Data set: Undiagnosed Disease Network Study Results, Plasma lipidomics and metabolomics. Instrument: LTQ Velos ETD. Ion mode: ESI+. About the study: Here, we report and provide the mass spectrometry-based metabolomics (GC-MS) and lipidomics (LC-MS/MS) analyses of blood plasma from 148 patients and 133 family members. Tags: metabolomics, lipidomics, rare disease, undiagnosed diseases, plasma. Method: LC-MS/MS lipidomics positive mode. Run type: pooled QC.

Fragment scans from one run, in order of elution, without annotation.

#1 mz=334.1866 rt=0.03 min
mz	Relative intensity
99.089	0.291
101.113	0.236
109.131	0.107
111.153	0.108
113.099	0.167
115.121	0.147
123.086	0.098
141.124	0.089
149.097	0.158
157.141	0.175
169.218	0.278
171.115	0.209
204.188	0.090
215.110	0.146
274.228	0.136
299.153	0.144
316.141	0.321
317.144	1.000

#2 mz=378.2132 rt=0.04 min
mz	Relative intensity
97.006	0.391
99.061	0.878
101.127	0.194
111.098	0.199
113.056	0.328
115.021	0.408
123.076	0.361
141.179	0.211
157.036	0.591
171.168	0.126
203.135	0.162
248.080	0.407
301.164	0.149
315.133	0.139
318.273	0.278
343.181	0.348
360.272	0.616
361.159	1.000

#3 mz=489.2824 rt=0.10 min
mz	Relative intensity
211.110	0.174
269.039	0.168
299.188	0.117
329.205	0.114
359.248	0.233
369.213	0.142
401.246	0.189
412.406	0.141
429.294	0.284
431.319	0.204
443.296	0.222
445.291	0.130
453.335	0.122
454.284	0.438
471.152	0.996
472.164	1.000
477.759	0.148
480.789	0.592

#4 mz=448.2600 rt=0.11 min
mz	Relative intensity
97.064	0.126
99.069	0.159
109.134	0.138
111.095	0.096
113.015	0.133
115.062	0.112
123.069	0.143
141.106	0.093
157.121	0.173
169.090	0.235
204.216	0.099
318.193	0.301
371.289	0.110
385.344	0.122
397.288	0.096
413.335	0.329
430.322	0.277
431.217	1.000

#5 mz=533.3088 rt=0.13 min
mz	Relative intensity
255.210	0.109
343.246	0.193
403.286	0.330
413.344	0.139
435.214	0.194
445.379	0.117
457.361	0.106
470.035	0.128
473.294	0.374
475.340	0.307
487.336	0.099
497.483	0.134
498.282	0.272
515.214	1.000
516.314	0.544
521.964	0.141
524.816	0.647
525.494	0.122

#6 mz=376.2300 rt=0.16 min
mz	Relative intensity
97.133	0.126
99.036	0.447
109.134	0.055
113.091	0.105
115.137	0.081
141.058	0.085
157.061	0.568
169.093	0.109
183.185	0.050
215.134	0.046
246.218	0.068
299.203	0.120
301.176	0.084
313.115	0.102
331.284	0.075
341.190	0.516
358.390	0.224
359.218	1.000

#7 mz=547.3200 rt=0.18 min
mz	Relative intensity
303.212	0.099
343.224	0.095
373.269	0.107
417.065	0.460
427.290	0.135
433.259	0.093
449.190	0.172
459.335	0.223
471.353	0.123
473.308	0.126
487.289	0.210
489.348	0.188
503.319	0.140
511.389	0.110
512.367	0.292
528.582	0.622
529.366	1.000
530.289	0.669

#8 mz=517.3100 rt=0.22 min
mz	Relative intensity
255.197	0.208
269.138	0.188
300.238	0.159
311.206	0.154
313.285	0.189
327.223	0.160
328.814	0.164
385.323	0.161
387.214	0.331
397.263	0.281
419.248	0.169
429.251	0.164
443.339	0.162
457.279	0.190
459.241	0.189
482.376	0.272
499.236	1.000
500.357	0.697

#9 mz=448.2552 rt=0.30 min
mz	Relative intensity
99.137	0.146
109.128	0.110
111.099	0.086
113.045	0.121
115.048	0.142
123.057	0.147
141.064	0.098
157.049	0.188
169.103	0.241
171.197	0.083
187.109	0.094
318.229	0.272
371.244	0.184
385.281	0.155
403.269	0.144
413.234	0.410
430.422	0.227
431.261	1.000

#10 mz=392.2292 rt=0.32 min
mz	Relative intensity
97.084	0.217
101.140	0.139
111.040	0.132
113.100	0.299
115.069	0.127
123.160	0.160
125.119	0.099
149.045	0.191
157.120	0.376
169.082	0.093
170.975	0.102
280.224	0.095
329.236	0.154
341.189	0.098
357.170	0.514
373.387	0.100
374.243	0.597
375.160	1.000

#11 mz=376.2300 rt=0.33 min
mz	Relative intensity
97.042	0.124
99.044	0.328
101.066	0.048
111.147	0.070
113.026	0.109
115.093	0.059
123.154	0.078
139.165	0.053
157.064	0.522
169.168	0.078
299.182	0.071
301.194	0.050
313.173	0.089
316.179	0.048
331.284	0.079
341.139	0.470
358.335	0.219
359.146	1.000

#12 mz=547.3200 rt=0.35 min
mz	Relative intensity
289.227	0.091
417.287	0.458
427.302	0.111
433.198	0.116
449.214	0.158
453.433	0.088
459.368	0.188
471.308	0.139
473.416	0.097
487.200	0.166
489.232	0.220
501.411	0.112
503.384	0.146
512.398	0.414
528.640	0.459
529.431	1.000
530.280	0.517
547.328	0.555

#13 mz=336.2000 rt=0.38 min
mz	Relative intensity
111.043	0.060
113.048	0.070
115.137	0.145
131.154	0.061
155.072	0.068
157.137	0.060
178.098	0.072
189.140	0.068
248.276	0.161
276.288	0.091
278.072	0.072
290.294	0.094
292.186	0.055
294.122	0.053
300.356	0.100
301.242	0.222
318.205	1.000
319.209	0.535

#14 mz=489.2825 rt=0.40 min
mz	Relative intensity
255.205	0.113
259.216	0.119
297.096	0.113
357.297	0.122
359.258	0.254
369.204	0.174
391.144	0.125
401.149	0.231
429.241	0.269
431.181	0.115
443.370	0.113
445.375	0.118
453.381	0.159
454.267	0.282
470.758	0.204
471.366	1.000
472.354	0.834
480.905	0.829

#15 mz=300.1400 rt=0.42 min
mz	Relative intensity
123.125	0.023
199.130	0.033
200.116	0.029
211.985	0.030
223.136	0.031
236.197	0.021
237.142	0.030
240.121	0.040
242.182	0.047
254.212	0.087
255.117	0.080
265.261	0.062
282.187	0.341
283.094	1.000

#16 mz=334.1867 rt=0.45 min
mz	Relative intensity
99.118	0.166
101.119	0.230
111.112	0.179
113.118	0.264
115.129	0.252
123.084	0.146
139.055	0.159
149.125	0.188
155.169	0.143
157.127	0.142
167.147	0.110
169.117	0.373
171.209	0.212
181.133	0.111
243.215	0.102
299.314	0.243
316.248	0.359
317.162	1.000

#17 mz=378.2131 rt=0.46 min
mz	Relative intensity
97.098	0.231
99.074	0.535
101.086	0.224
111.124	0.210
113.096	0.289
115.074	0.269
123.103	0.238
127.145	0.078
141.177	0.165
157.158	0.417
171.105	0.150
248.120	0.214
257.078	0.093
318.232	0.183
342.104	0.085
343.182	0.272
360.172	0.701
361.187	1.000

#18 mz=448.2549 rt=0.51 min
mz	Relative intensity
97.119	0.106
99.139	0.151
109.041	0.123
111.018	0.071
112.966	0.143
115.057	0.165
123.030	0.117
141.107	0.086
157.131	0.187
169.020	0.232
187.122	0.080
318.167	0.301
371.248	0.092
385.088	0.109
403.312	0.072
413.194	0.300
430.328	0.230
431.179	1.000

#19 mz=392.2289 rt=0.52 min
mz	Relative intensity
97.136	0.195
99.089	0.287
111.103	0.127
113.034	0.235
115.052	0.136
123.023	0.137
141.175	0.105
149.047	0.093
157.062	0.315
169.050	0.136
171.184	0.120
280.165	0.106
329.126	0.175
341.187	0.096
347.157	0.111
357.178	0.415
374.286	0.418
375.152	1.000

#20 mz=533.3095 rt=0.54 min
mz	Relative intensity
211.151	0.116
255.151	0.112
305.054	0.135
327.280	0.155
343.246	0.149
403.206	0.306
435.049	0.225
445.325	0.189
457.384	0.148
473.332	0.369
475.173	0.306
488.313	0.105
489.487	0.164
497.369	0.193
498.366	0.307
515.240	1.000
516.279	0.728
524.873	0.918

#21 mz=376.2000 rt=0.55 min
mz	Relative intensity
97.123	0.121
99.053	0.360
113.089	0.095
115.134	0.090
123.049	0.083
141.040	0.059
157.019	0.517
169.067	0.052
171.041	0.055
183.135	0.052
246.238	0.056
299.140	0.085
301.051	0.048
313.157	0.094
331.256	0.110
341.147	0.416
357.417	0.050
359.171	1.000

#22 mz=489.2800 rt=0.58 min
mz	Relative intensity
123.147	0.116
227.166	0.096
284.991	0.097
359.266	0.205
369.227	0.134
391.098	0.151
401.320	0.150
413.368	0.099
425.336	0.101
429.312	0.111
431.306	0.140
443.243	0.103
453.281	0.124
454.287	0.244
471.316	1.000
472.217	0.820
478.031	0.117
480.933	0.470

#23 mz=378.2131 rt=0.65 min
mz	Relative intensity
83.114	0.118
99.059	0.648
101.054	0.286
111.084	0.340
113.130	0.542
115.130	0.526
123.083	0.363
155.152	0.175
157.104	0.812
159.158	0.139
231.148	0.155
248.267	0.385
315.247	0.178
318.369	0.143
333.289	0.170
343.254	0.334
360.306	1.000
361.156	0.996

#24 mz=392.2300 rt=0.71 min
mz	Relative intensity
97.123	0.191
99.059	0.244
101.088	0.101
111.139	0.114
113.078	0.263
115.117	0.105
123.133	0.105
149.090	0.104
157.044	0.360
171.034	0.158
280.275	0.106
329.150	0.174
341.269	0.126
356.406	0.127
357.176	0.419
373.449	0.122
374.291	0.542
375.171	1.000

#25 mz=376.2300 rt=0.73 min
mz	Relative intensity
99.039	0.397
109.141	0.053
111.095	0.053
115.139	0.068
123.044	0.062
141.101	0.070
157.021	0.561
169.129	0.094
171.160	0.068
183.175	0.048
246.202	0.062
299.251	0.060
313.235	0.102
315.974	0.075
331.230	0.085
341.101	0.468
358.340	0.244
359.178	1.000

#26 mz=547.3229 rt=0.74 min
mz	Relative intensity
343.223	0.112
359.223	0.097
415.163	0.087
417.229	0.441
427.152	0.147
449.076	0.159
459.332	0.142
469.888	0.143
471.221	0.164
484.204	0.101
487.235	0.265
489.266	0.214
501.357	0.097
503.353	0.238
512.145	0.323
528.539	0.479
529.344	1.000
530.261	0.696

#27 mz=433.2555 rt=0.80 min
mz	Relative intensity
97.062	0.092
99.013	0.187
109.037	0.073
113.038	0.097
115.024	0.088
123.046	0.152
141.099	0.074
157.048	0.107
169.147	0.086
304.161	0.076
357.223	0.082
371.204	0.090
383.304	0.104
389.308	0.082
399.187	0.350
415.353	0.082
416.292	0.298
417.203	1.000

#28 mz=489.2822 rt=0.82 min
mz	Relative intensity
123.158	0.096
255.234	0.137
341.097	0.101
359.284	0.153
369.252	0.161
391.168	0.102
401.178	0.218
415.144	0.098
429.322	0.157
431.305	0.111
444.515	0.178
445.425	0.117
453.303	0.144
454.364	0.305
471.132	0.992
472.326	1.000
480.841	0.488
481.505	0.110

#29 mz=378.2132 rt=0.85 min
mz	Relative intensity
97.060	0.468
99.028	0.629
101.048	0.276
111.073	0.333
113.124	0.283
115.099	0.370
123.066	0.344
125.127	0.142
141.131	0.269
155.145	0.141
157.033	0.579
231.082	0.140
248.134	0.342
315.366	0.147
318.276	0.142
343.141	0.329
360.167	0.663
361.149	1.000

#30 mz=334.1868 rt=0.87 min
mz	Relative intensity
99.029	0.154
109.126	0.159
111.064	0.129
113.126	0.192
115.140	0.149
125.157	0.091
131.115	0.084
149.154	0.146
157.094	0.092
167.172	0.137
169.060	0.193
171.134	0.214
243.147	0.097
257.202	0.107
289.206	0.085
299.183	0.100
316.227	0.372
317.143	1.000

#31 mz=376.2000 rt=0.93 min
mz	Relative intensity
97.038	0.103
99.040	0.360
111.060	0.066
113.096	0.084
115.144	0.078
157.079	0.534
169.198	0.076
171.146	0.052
185.158	0.047
246.241	0.053
299.133	0.073
301.209	0.041
313.245	0.087
316.298	0.044
331.267	0.114
341.279	0.370
358.388	0.253
359.166	1.000

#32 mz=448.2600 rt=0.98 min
mz	Relative intensity
97.083	0.160
99.095	0.137
109.060	0.112
111.127	0.073
113.027	0.120
115.043	0.125
123.041	0.145
141.111	0.104
157.096	0.130
169.087	0.226
171.167	0.072
318.222	0.333
371.227	0.158
385.223	0.139
403.350	0.121
413.320	0.328
430.458	0.246
431.227	1.000

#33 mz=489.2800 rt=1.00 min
mz	Relative intensity
283.172	0.113
329.187	0.117
357.327	0.160
359.187	0.341
369.224	0.162
385.285	0.111
391.197	0.188
401.170	0.210
412.333	0.130
413.268	0.098
426.297	0.099
429.239	0.210
431.303	0.192
443.329	0.149
454.290	0.296
471.191	1.000
472.238	0.940
480.890	0.665

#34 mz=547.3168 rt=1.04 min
mz	Relative intensity
285.201	0.108
357.275	0.101
415.217	0.107
417.322	0.448
427.290	0.206
431.361	0.101
449.106	0.357
459.296	0.259
470.429	0.096
473.314	0.094
484.492	0.116
487.253	0.436
489.392	0.264
511.297	0.174
512.271	0.436
528.747	0.695
529.509	1.000
530.376	0.589

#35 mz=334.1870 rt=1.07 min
mz	Relative intensity
99.136	0.198
101.116	0.367
109.073	0.246
113.115	0.317
115.109	0.217
127.011	0.107
131.118	0.120
141.141	0.109
149.171	0.135
157.157	0.114
167.128	0.151
169.143	0.258
171.046	0.330
187.152	0.075
274.268	0.101
299.194	0.218
316.311	0.373
317.190	1.000

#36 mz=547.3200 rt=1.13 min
mz	Relative intensity
255.120	0.137
284.694	0.119
345.104	0.115
417.244	0.485
427.234	0.137
449.112	0.163
459.450	0.130
470.326	0.140
471.320	0.132
487.246	0.284
489.338	0.177
501.263	0.176
503.262	0.194
512.291	0.392
527.973	0.193
528.724	0.581
529.443	1.000
530.298	0.671

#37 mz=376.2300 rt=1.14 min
mz	Relative intensity
97.108	0.100
99.041	0.341
109.132	0.057
111.127	0.063
113.050	0.074
115.107	0.058
123.131	0.073
141.095	0.046
157.035	0.450
169.053	0.084
246.177	0.049
299.202	0.057
313.219	0.063
331.294	0.067
341.187	0.363
357.357	0.047
358.331	0.160
359.190	1.000

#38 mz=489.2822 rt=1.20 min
mz	Relative intensity
123.080	0.081
209.093	0.090
255.124	0.081
269.252	0.108
283.199	0.092
359.185	0.130
369.236	0.097
391.193	0.139
401.346	0.191
426.354	0.104
429.274	0.164
431.304	0.131
444.538	0.110
453.276	0.085
454.337	0.243
471.284	0.817
472.380	1.000
480.941	0.566

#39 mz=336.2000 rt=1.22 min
mz	Relative intensity
97.127	0.115
99.019	0.061
123.166	0.066
159.121	0.061
205.013	0.054
206.201	0.067
222.282	0.085
248.236	0.126
262.292	0.059
273.252	0.068
276.277	0.097
278.329	0.069
290.207	0.099
292.300	0.054
300.291	0.069
301.248	0.146
318.172	1.000
319.268	0.371

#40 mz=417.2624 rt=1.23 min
mz	Relative intensity
97.006	0.071
99.056	0.101
111.145	0.047
113.089	0.065
123.029	0.075
126.965	0.038
141.132	0.034
156.970	0.098
169.153	0.048
288.127	0.035
337.278	0.040
341.151	0.121
355.185	0.114
358.115	0.067
373.216	0.127
383.150	0.280
400.271	0.143
401.149	1.000

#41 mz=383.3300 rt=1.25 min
mz	Relative intensity
123.075	0.063
137.079	0.056
163.177	0.045
193.130	0.035
209.061	0.043
211.144	0.036
247.283	0.042
253.184	0.103
267.146	0.041
281.133	0.038
295.224	0.111
309.175	0.039
323.205	0.109
325.172	0.047
337.235	0.105
347.292	0.073
365.237	0.583
383.329	1.000

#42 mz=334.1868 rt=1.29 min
mz	Relative intensity
101.113	0.278
109.072	0.148
111.133	0.143
123.140	0.119
125.128	0.079
131.063	0.104
149.158	0.132
157.182	0.166
167.216	0.173
169.207	0.278
171.088	0.339
183.218	0.080
215.215	0.114
271.292	0.083
289.299	0.116
299.215	0.253
316.289	0.429
317.217	1.000

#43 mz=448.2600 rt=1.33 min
mz	Relative intensity
97.104	0.139
99.089	0.153
109.122	0.103
111.018	0.088
113.072	0.111
115.007	0.148
123.055	0.160
139.054	0.104
157.128	0.175
169.050	0.217
318.250	0.352
371.251	0.174
385.186	0.127
397.284	0.088
403.399	0.097
413.145	0.504
430.428	0.233
431.217	1.000

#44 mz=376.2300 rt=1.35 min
mz	Relative intensity
97.115	0.090
99.031	0.354
111.125	0.074
113.125	0.096
115.078	0.063
123.141	0.081
141.079	0.057
157.057	0.500
169.055	0.107
246.201	0.057
299.222	0.060
313.244	0.052
316.128	0.052
331.130	0.073
340.653	0.058
341.280	0.385
358.263	0.182
359.195	1.000

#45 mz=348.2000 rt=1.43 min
mz	Relative intensity
97.121	0.065
99.027	0.109
101.129	0.049
113.016	0.107
125.084	0.062
127.122	0.057
169.148	0.074
173.018	0.050
185.159	0.057
229.199	0.049
271.176	0.077
285.249	0.090
297.160	0.062
302.217	0.048
303.187	0.049
313.203	0.298
330.169	0.361
331.155	1.000

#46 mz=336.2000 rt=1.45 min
mz	Relative intensity
97.095	0.086
99.110	0.124
113.120	0.082
123.105	0.125
125.125	0.084
131.142	0.106
139.054	0.059
157.207	0.052
167.016	0.065
218.195	0.057
222.244	0.075
276.265	0.092
278.208	0.103
290.177	0.151
291.295	0.054
301.159	0.123
318.189	1.000
319.243	0.600

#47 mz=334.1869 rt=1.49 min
mz	Relative intensity
97.064	0.285
101.129	0.411
109.045	0.132
111.143	0.153
113.071	0.242
115.106	0.284
123.126	0.089
131.123	0.080
149.112	0.179
157.114	0.170
167.104	0.133
169.115	0.263
171.195	0.231
204.235	0.094
257.212	0.108
299.234	0.230
316.264	0.554
317.222	1.000

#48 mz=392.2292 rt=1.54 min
mz	Relative intensity
99.055	0.325
101.052	0.098
111.062	0.099
113.063	0.275
115.142	0.122
123.125	0.143
125.118	0.083
141.135	0.125
150.087	0.089
157.142	0.390
169.126	0.099
262.190	0.130
329.308	0.187
347.169	0.110
357.179	0.358
373.341	0.097
374.366	0.755
375.206	1.000

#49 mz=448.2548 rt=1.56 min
mz	Relative intensity
97.076	0.119
99.093	0.146
109.037	0.118
113.045	0.095
115.080	0.168
123.039	0.118
141.071	0.117
157.115	0.107
169.049	0.253
187.011	0.081
318.186	0.311
371.221	0.139
385.366	0.115
403.375	0.094
412.713	0.077
413.344	0.345
430.462	0.290
431.224	1.000

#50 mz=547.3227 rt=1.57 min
mz	Relative intensity
357.288	0.111
393.322	0.105
403.232	0.109
417.317	0.478
427.277	0.179
449.120	0.200
459.254	0.192
470.300	0.116
473.348	0.119
484.503	0.127
487.251	0.266
489.256	0.188
500.506	0.096
503.385	0.203
512.305	0.229
528.756	0.758
529.447	1.000
530.375	0.612

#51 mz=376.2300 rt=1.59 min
mz	Relative intensity
97.087	0.107
99.079	0.354
101.137	0.050
109.051	0.050
111.102	0.068
113.119	0.086
115.131	0.054
141.038	0.048
157.043	0.512
169.088	0.062
246.261	0.049
299.180	0.084
301.225	0.045
313.130	0.094
331.233	0.085
341.168	0.403
358.387	0.186
359.222	1.000

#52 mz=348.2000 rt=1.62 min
mz	Relative intensity
97.126	0.091
99.069	0.092
113.147	0.151
115.136	0.062
127.059	0.050
137.141	0.047
157.038	0.063
165.080	0.053
169.074	0.084
229.254	0.084
271.029	0.111
285.239	0.102
288.263	0.065
302.269	0.055
303.226	0.063
313.179	0.230
330.257	0.433
331.146	1.000

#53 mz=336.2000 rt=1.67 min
mz	Relative intensity
99.074	0.106
101.129	0.111
113.044	0.168
115.116	0.111
123.096	0.087
157.154	0.064
222.222	0.100
248.167	0.074
273.131	0.104
276.322	0.150
277.268	0.118
278.251	0.129
290.259	0.087
292.237	0.125
294.279	0.066
301.205	0.128
318.252	1.000
319.157	0.631

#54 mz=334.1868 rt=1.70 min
mz	Relative intensity
99.095	0.178
109.125	0.126
111.088	0.142
113.109	0.241
115.056	0.210
141.107	0.157
149.165	0.130
155.120	0.108
157.180	0.176
167.125	0.164
169.123	0.305
171.153	0.262
215.180	0.084
283.287	0.088
289.142	0.143
299.180	0.244
316.261	0.339
317.184	1.000

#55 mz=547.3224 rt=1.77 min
mz	Relative intensity
327.209	0.083
343.237	0.094
359.226	0.085
417.245	0.454
449.169	0.227
459.362	0.152
470.233	0.098
471.363	0.082
473.442	0.082
487.321	0.267
489.297	0.229
501.382	0.092
503.322	0.129
511.332	0.201
512.375	0.239
528.679	0.409
529.526	1.000
530.351	0.629

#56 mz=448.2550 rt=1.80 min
mz	Relative intensity
97.054	0.098
99.082	0.120
111.099	0.115
113.097	0.127
115.038	0.147
123.016	0.166
141.062	0.112
157.118	0.185
169.121	0.296
204.101	0.107
318.165	0.344
371.209	0.147
385.067	0.113
403.190	0.121
413.242	0.357
429.411	0.097
430.459	0.325
431.221	1.000

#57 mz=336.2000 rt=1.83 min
mz	Relative intensity
97.086	0.139
99.094	0.091
101.103	0.115
113.046	0.088
115.065	0.203
123.130	0.120
131.046	0.093
139.151	0.071
159.161	0.086
222.188	0.065
259.074	0.073
276.169	0.072
278.224	0.102
290.278	0.099
301.050	0.096
318.169	1.000
319.128	0.607
336.197	0.269

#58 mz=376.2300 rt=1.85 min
mz	Relative intensity
97.038	0.126
99.035	0.345
113.058	0.098
115.010	0.083
123.157	0.056
139.086	0.050
141.150	0.056
157.060	0.518
169.033	0.076
171.024	0.070
246.165	0.058
299.098	0.110
313.227	0.084
325.242	0.056
331.257	0.087
341.219	0.495
358.424	0.225
359.177	1.000

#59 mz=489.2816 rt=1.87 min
mz	Relative intensity
297.184	0.101
317.107	0.096
357.140	0.105
359.277	0.267
385.226	0.098
389.299	0.107
391.053	0.138
412.328	0.102
426.320	0.131
429.107	0.148
431.239	0.103
443.380	0.214
444.294	0.155
445.291	0.104
454.168	0.256
471.269	1.000
472.246	0.887
480.836	0.533

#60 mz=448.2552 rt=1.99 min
mz	Relative intensity
97.086	0.139
99.043	0.162
109.127	0.129
111.039	0.087
113.061	0.170
115.091	0.178
123.102	0.168
157.051	0.167
169.114	0.242
187.105	0.094
318.215	0.282
371.345	0.138
385.155	0.130
403.253	0.122
413.192	0.435
429.448	0.098
430.371	0.177
431.244	1.000

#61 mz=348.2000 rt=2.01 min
mz	Relative intensity
99.132	0.108
109.090	0.040
111.086	0.043
113.078	0.072
115.143	0.068
127.108	0.054
155.197	0.041
157.135	0.053
165.141	0.041
169.127	0.092
229.220	0.056
271.116	0.045
285.175	0.054
288.274	0.083
303.313	0.043
313.235	0.233
330.159	0.441
331.165	1.000

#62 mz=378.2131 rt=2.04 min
mz	Relative intensity
85.104	0.148
97.074	0.263
99.135	0.616
111.048	0.369
113.146	0.371
115.048	0.386
123.160	0.382
136.993	0.178
139.072	0.155
141.151	0.238
157.156	0.598
171.187	0.151
248.185	0.470
256.898	0.179
318.157	0.136
343.250	0.299
360.102	0.898
361.245	1.000

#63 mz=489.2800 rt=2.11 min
mz	Relative intensity
255.177	0.104
341.193	0.123
357.161	0.125
359.169	0.213
369.151	0.131
385.227	0.104
391.050	0.149
401.202	0.206
429.101	0.276
431.298	0.182
443.305	0.130
444.362	0.124
445.341	0.134
453.497	0.160
454.211	0.215
471.266	0.810
472.304	1.000
480.751	0.998

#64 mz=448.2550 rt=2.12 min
mz	Relative intensity
97.101	0.122
101.061	0.070
109.108	0.083
113.045	0.134
115.130	0.126
123.076	0.152
141.072	0.096
157.067	0.125
169.085	0.246
243.147	0.097
318.185	0.270
371.334	0.099
385.264	0.073
388.263	0.082
403.350	0.104
413.315	0.366
430.390	0.206
431.244	1.000

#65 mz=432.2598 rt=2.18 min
mz	Relative intensity
303.157	0.071
305.210	0.054
313.173	0.074
320.943	0.057
323.107	0.058
334.954	0.056
356.296	0.068
370.274	0.063
373.234	0.094
375.217	0.076
387.184	0.115
389.263	0.074
397.295	0.088
398.218	0.098
414.277	0.053
415.314	0.604
416.242	1.000
424.440	0.651

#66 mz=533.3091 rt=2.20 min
mz	Relative intensity
343.241	0.116
403.308	0.321
413.210	0.124
433.248	0.126
434.997	0.231
445.207	0.208
457.074	0.163
473.188	0.254
475.246	0.308
489.332	0.156
497.426	0.117
498.278	0.413
501.139	0.173
514.418	0.163
515.352	1.000
516.353	0.908
524.746	0.763
533.315	0.626

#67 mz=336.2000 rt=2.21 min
mz	Relative intensity
95.086	0.319
97.065	1.000
98.983	0.314
99.045	0.647
101.060	0.444
119.920	0.291
123.080	0.583
131.071	0.389
138.093	0.503
162.128	0.334
166.952	0.286
167.064	0.335
212.761	0.347
269.799	0.385
318.211	0.488
318.247	0.508

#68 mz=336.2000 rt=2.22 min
mz	Relative intensity
97.078	0.134
101.094	0.092
115.046	0.069
123.068	0.137
173.035	0.075
222.194	0.076
232.202	0.109
243.206	0.074
248.235	0.088
260.271	0.070
262.078	0.088
276.215	0.101
278.220	0.098
285.190	0.088
300.056	0.183
301.144	0.167
318.177	1.000
319.216	0.568

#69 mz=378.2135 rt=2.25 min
mz	Relative intensity
97.078	0.269
99.072	0.382
101.112	0.155
111.132	0.157
113.121	0.129
115.023	0.225
123.126	0.203
141.133	0.184
157.114	0.297
265.294	0.097
315.203	0.134
343.284	0.166
354.955	0.227
359.399	0.107
360.248	0.463
361.168	0.743
369.309	1.000
369.935	0.376

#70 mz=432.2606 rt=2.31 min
mz	Relative intensity
122.974	0.025
171.142	0.031
313.271	0.024
320.977	0.038
329.262	0.024
335.098	0.030
345.223	0.031
369.399	0.026
373.311	0.052
375.335	0.034
387.312	0.090
388.324	0.053
389.174	0.039
397.175	0.075
398.284	0.077
400.946	0.037
415.281	0.560
416.276	1.000

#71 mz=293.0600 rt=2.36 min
mz	Relative intensity
123.099	0.037
197.053	0.458
215.034	1.000
217.152	0.027
228.985	0.024
233.235	0.041
235.196	0.034
243.027	0.179
247.119	0.041
251.231	0.042
257.126	0.047
261.003	0.932
275.033	0.909
276.095	0.044

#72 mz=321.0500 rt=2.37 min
mz	Relative intensity
164.990	0.054
195.032	1.000
261.137	0.031
263.236	0.024
275.181	0.046
277.145	0.050
279.066	0.034
285.081	0.042
289.174	0.052
302.263	0.024
303.180	0.263
304.226	0.034

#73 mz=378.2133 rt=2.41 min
mz	Relative intensity
97.080	0.229
111.119	0.128
123.089	0.261
137.167	0.087
141.133	0.181
157.041	0.395
159.101	0.094
167.184	0.126
231.188	0.092
248.195	0.271
318.253	0.116
327.238	0.088
332.337	0.136
343.259	0.167
346.262	0.122
360.158	1.000
361.287	0.843
369.826	0.174

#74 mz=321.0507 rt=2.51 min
mz	Relative intensity
141.057	0.022
165.015	0.060
195.006	1.000
233.131	0.059
261.111	0.025
263.099	0.022
275.194	0.021
277.190	0.054
279.175	0.027
303.112	0.233
